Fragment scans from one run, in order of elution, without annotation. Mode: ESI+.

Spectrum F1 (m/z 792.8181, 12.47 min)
131.128[139], 136.145[1000], 182.938[127], 218.973[161], 227.008[282],
227.039[155], 228.004[155], 271.043[139], 295.014[136], 363.013[147],
386.950[130], 432.024[127], 463.378[280], 463.883[139], 499.022[202],
685.604[152], 686.620[141], 687.618[186]

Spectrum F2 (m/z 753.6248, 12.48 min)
94.088[135], 159.003[196], 227.006[196], 274.209[84], 363.011[96],
419.348[135], 431.017[82], 495.373[85], 584.539[124], 644.564[111],
683.590[114], 685.604[1000], 686.606[339], 687.603[245], 696.687[143],
711.558[80], 751.689[129], 751.740[124]

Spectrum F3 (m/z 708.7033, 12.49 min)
227.006[23], 383.234[42], 439.309[210], 440.315[61], 495.388[1000],
496.393[298], 497.393[54], 551.463[450], 552.467[128], 553.468[40],
607.539[131], 608.539[65], 663.616[610], 664.621[284], 665.624[95],
666.631[23]

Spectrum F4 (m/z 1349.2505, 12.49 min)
159.002[37], 227.006[66], 363.008[55], 398.867[35], 567.020[40],
636.038[35], 663.622[46], 673.288[35], 681.742[35], 685.030[35],
685.606[1000], 686.611[540], 687.612[207], 703.053[55], 727.661[49],
1304.796[38], 1307.522[38], 1339.951[35]

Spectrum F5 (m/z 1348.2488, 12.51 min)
158.962[48], 226.955[53], 242.926[28], 282.931[25], 362.929[34],
498.910[36], 508.957[25], 566.887[43], 607.384[26], 609.809[27],
634.872[28], 634.917[25], 685.433[1000], 686.438[396], 687.448[139],
689.354[26], 770.831[26], 859.362[34]

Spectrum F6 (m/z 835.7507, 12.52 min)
158.963[281], 173.078[1000], 174.079[173], 174.129[62], 175.124[59],
176.145[124], 226.950[856], 242.933[60], 255.137[59], 265.967[59],
362.925[164], 420.888[65], 430.912[192], 498.902[93], 566.888[257],
634.878[167], 686.448[66], 702.859[157]

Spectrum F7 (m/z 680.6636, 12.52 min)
130.991[84], 184.892[75], 189.094[83], 226.955[250], 383.148[124],
439.202[439], 440.211[184], 495.265[650], 496.268[405], 496.346[82],
551.335[255], 552.325[114], 553.334[107], 607.403[183], 613.336[124],
663.453[1000], 664.453[935], 665.469[160]

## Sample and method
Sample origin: Cyanobacteria
Acquired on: maXis
Study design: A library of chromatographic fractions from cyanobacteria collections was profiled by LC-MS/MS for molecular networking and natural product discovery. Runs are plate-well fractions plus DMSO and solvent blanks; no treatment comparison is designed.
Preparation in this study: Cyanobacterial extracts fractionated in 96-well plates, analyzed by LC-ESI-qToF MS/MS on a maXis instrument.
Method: LC-ESI-qToF MS/MS, maXis
Title: Cyanobacteria
